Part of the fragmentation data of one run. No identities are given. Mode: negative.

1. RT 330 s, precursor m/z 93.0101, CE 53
Ion m/z	Height
93.010	100
65.015	93
65.999	32
66.010	25

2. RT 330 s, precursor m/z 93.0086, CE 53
Ion m/z	Height
93.010	100
65.015	92
76.977	41
59.944	37
65.999	37

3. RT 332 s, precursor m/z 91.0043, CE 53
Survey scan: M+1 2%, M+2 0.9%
Ion m/z	Height
87.744	100
85.945	99
62.306	95
65.277	86
59.216	86
51.074	80

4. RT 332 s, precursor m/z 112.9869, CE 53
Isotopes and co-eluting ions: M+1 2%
Ion m/z	Height
68.996	100
112.987	3

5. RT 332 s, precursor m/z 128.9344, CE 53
Ion m/z	Height
91.991	100
84.944	39
78.964	30
96.039	30
55.045	25

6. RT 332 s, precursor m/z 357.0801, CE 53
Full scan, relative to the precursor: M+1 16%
Ion m/z	Height
91.991	100
79.958	67
180.115	57
284.704	54
275.053	45
88.939	45
86.928	43
81.114	41

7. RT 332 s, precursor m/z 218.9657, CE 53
Ion m/z	Height
68.996	100
178.115	78
52.980	74
131.149	73

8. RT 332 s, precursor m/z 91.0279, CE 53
Ion m/z	Height
86.753	100
59.457	91

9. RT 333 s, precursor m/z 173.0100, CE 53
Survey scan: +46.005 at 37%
Ion m/z	Height
91.993	100
91.988	71
92.880	64
113.297	59
102.440	55
54.555	54
90.564	54
51.546	49

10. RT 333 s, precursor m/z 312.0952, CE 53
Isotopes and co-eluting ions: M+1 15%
Ion m/z	Height
58.058	100
116.695	94
109.633	93
263.605	91
98.850	89
139.405	82
67.576	77

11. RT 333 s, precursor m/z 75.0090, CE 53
Ion m/z	Height
75.009	100
57.397	44
52.921	41

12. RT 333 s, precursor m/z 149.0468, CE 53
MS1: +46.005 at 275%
Ion m/z	Height
85.642	100
131.060	98
64.539	92
64.545	90
125.473	85
82.434	78
61.118	75

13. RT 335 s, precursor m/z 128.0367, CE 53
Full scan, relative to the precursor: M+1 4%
Ion m/z	Height
128.037	100
91.990	67
89.079	15
54.931	14

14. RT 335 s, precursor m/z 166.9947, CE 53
Ion m/z	Height
68.996	100
78.280	34
124.834	33
126.387	32
72.512	29
51.108	27

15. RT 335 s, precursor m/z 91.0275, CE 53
Ion m/z	Height
71.104	100
51.787	100
54.038	93

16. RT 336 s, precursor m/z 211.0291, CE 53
Ion m/z	Height
80.966	100
129.629	33
118.753	31
133.163	30
183.702	29
150.437	29
184.662	29
63.969	29
79.860	27
133.439	27
52.816	26
63.741	25

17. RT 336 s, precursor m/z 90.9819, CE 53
Ion m/z	Height
60.269	100
57.542	98

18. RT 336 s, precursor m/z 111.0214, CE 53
Ion m/z	Height
94.452	100
91.991	94
57.876	89
63.653	81

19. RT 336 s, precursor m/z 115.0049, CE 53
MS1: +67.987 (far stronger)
Ion m/z	Height
67.131	100
98.231	91
68.996	85
56.471	79

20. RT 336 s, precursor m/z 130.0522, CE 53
Ion m/z	Height
91.992	100
104.184	44
104.818	35
80.829	35
52.317	35
71.451	32
92.429	32
70.255	31

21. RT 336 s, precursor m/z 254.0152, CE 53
Ion m/z	Height
91.991	100
61.988	86
149.104	52
225.243	51
215.755	49
94.860	46
158.982	45
62.904	42

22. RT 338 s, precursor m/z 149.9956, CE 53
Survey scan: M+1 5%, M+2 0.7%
Ion m/z	Height
149.996	100
91.992	41
78.577	36
51.559	27

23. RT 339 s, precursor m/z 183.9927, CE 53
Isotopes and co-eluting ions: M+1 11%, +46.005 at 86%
Ion m/z	Height
68.996	100
69.999	37
91.989	28
113.990	18
91.995	14
112.988	7

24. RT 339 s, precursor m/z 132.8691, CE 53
Ion m/z	Height
68.996	100
132.869	74
110.456	14
90.233	14
104.451	14
125.335	14
108.803	14
104.338	13
78.478	12

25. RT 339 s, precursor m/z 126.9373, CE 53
Ion m/z	Height
82.947	100
97.125	47
76.216	46
80.346	46
83.797	44
99.572	43
89.598	42
52.100	37

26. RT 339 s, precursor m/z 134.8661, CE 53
Ion m/z	Height
134.867	100
92.026	61
65.015	28
66.010	25

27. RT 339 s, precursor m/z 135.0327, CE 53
Ion m/z	Height
92.026	100
135.033	65
91.990	37

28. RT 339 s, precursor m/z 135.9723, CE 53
Ion m/z	Height
135.972	100
118.945	46
97.009	40
98.917	34

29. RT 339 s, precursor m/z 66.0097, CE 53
Ion m/z	Height
66.010	100
55.652	2
61.913	2
52.992	2
51.055	2
58.879	2

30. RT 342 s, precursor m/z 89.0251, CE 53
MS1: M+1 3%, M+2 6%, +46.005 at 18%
Ion m/z	Height
89.025	100
57.395	5
79.592	4
61.943	4
54.657	4
78.393	4
61.341	4
56.793	4

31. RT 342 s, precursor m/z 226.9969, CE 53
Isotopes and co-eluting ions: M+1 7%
Ion m/z	Height
112.990	100
96.252	67
142.694	62
86.435	60
153.238	56
69.588	55
87.238	54
58.357	52
54.561	50
59.014	47
54.441	45

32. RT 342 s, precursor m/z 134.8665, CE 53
Ion m/z	Height
134.866	100
92.026	57
65.015	30

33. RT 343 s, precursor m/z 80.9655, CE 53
Ion m/z	Height
80.966	100
62.123	15
78.571	14
71.279	12
60.671	12

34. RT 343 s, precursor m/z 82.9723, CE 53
Ion m/z	Height
72.041	100
50.386	99
50.348	87
62.026	86
53.233	82

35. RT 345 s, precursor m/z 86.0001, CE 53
Ion m/z	Height
86.000	100
56.522	6

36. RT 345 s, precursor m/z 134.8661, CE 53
Ion m/z	Height
134.867	100
92.027	40
91.994	28
91.988	24
65.015	14
84.917	11
93.992	9
52.917	9

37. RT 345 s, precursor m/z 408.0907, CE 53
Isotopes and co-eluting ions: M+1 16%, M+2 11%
Ion m/z	Height
408.091	100
164.170	98
91.992	96
387.411	94
362.405	87
69.967	76
58.030	74

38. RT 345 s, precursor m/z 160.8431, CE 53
Ion m/z	Height
91.990	100
160.844	24
82.049	24
112.978	23

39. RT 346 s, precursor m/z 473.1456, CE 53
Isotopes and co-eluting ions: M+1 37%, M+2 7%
Ion m/z	Height
473.147	100
107.052	96
253.123	92
420.686	77
91.990	72
268.316	70
183.869	69
155.875	69
265.848	68
195.095	64
59.014	63
72.993	61
85.023	61
66.015	50

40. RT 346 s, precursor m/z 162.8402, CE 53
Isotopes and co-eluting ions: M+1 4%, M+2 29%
Ion m/z	Height
91.993	100
162.840	87
75.346	86
69.210	83
113.395	80
59.337	73
52.402	68
50.684	62

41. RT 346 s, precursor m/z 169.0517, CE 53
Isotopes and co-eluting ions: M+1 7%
Ion m/z	Height
91.992	100
112.100	54
101.793	42
66.871	42

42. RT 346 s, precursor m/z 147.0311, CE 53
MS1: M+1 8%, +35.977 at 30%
Ion m/z	Height
91.993	100
63.749	71
86.705	68
66.780	65

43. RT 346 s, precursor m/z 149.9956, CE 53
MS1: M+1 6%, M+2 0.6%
Ion m/z	Height
91.993	100
109.087	88
90.037	84
64.907	77

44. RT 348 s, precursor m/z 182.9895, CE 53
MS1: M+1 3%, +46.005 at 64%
Ion m/z	Height
68.996	100
112.987	23

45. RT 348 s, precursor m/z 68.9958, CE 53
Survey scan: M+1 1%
Ion m/z	Height
51.929	100

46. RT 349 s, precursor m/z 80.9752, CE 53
Ion m/z	Height
57.931	100
51.787	96
52.998	94
60.546	89
57.763	76
64.537	74

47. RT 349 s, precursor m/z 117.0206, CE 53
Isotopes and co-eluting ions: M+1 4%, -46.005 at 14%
Ion m/z	Height
73.030	100
117.021	31
114.223	14
96.843	13
91.397	12
100.711	12

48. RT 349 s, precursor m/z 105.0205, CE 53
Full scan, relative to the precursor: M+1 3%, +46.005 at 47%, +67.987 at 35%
Ion m/z	Height
105.021	100
91.988	61
91.994	55
72.993	38

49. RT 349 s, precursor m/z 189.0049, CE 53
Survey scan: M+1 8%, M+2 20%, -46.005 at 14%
Ion m/z	Height
114.136	100
122.923	98
122.067	94
64.050	89

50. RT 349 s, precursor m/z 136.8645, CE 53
Ion m/z	Height
136.864	100
69.386	49
66.195	47
55.808	47
65.237	46
62.459	44
114.355	44
61.001	42

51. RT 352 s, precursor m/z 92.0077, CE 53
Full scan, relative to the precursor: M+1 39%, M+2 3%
Ion m/z	Height
78.732	100
87.344	92
75.521	85
58.385	78

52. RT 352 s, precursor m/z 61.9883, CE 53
Ion m/z	Height
61.988	100

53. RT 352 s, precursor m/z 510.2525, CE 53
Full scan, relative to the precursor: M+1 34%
Ion m/z	Height
79.958	100
510.253	70
91.991	31
92.020	13
196.839	13
123.905	13
393.673	12
430.784	12

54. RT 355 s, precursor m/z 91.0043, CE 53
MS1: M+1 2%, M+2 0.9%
Ion m/z	Height
85.509	100
59.480	93
61.306	92
61.449	91
50.008	78

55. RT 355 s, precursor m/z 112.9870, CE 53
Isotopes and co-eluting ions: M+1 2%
Ion m/z	Height
68.996	100
112.987	3

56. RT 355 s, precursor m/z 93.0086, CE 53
Ion m/z	Height
93.010	100
65.015	59
64.007	41
65.999	39
87.865	30

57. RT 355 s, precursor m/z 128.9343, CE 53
Ion m/z	Height
91.990	100
84.944	63
91.995	40
125.999	24
106.020	22
59.019	18

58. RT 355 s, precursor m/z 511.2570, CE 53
Ion m/z	Height
79.958	100
511.258	82
91.991	25
125.064	21
97.050	20
132.059	18

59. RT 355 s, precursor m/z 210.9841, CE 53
Ion m/z	Height
91.992	100
207.019	84
140.133	73
195.061	72
90.002	67

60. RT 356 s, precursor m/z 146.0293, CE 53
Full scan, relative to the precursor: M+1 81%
Ion m/z	Height
91.992	100
96.631	64
59.882	62
58.979	58
58.674	54
79.995	54
62.608	52

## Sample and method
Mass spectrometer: Thermo Q Exactive Orbitrap
Study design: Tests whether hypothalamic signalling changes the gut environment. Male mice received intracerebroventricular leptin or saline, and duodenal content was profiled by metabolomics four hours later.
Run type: pooled QC
This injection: material: Duodenum; treatment group: Quality Control; chromatography: HILIC; Merck SeQuant ZIC-HILIC (150 x 2.1 mm, 5 µm); sample source: Quality Control
Study: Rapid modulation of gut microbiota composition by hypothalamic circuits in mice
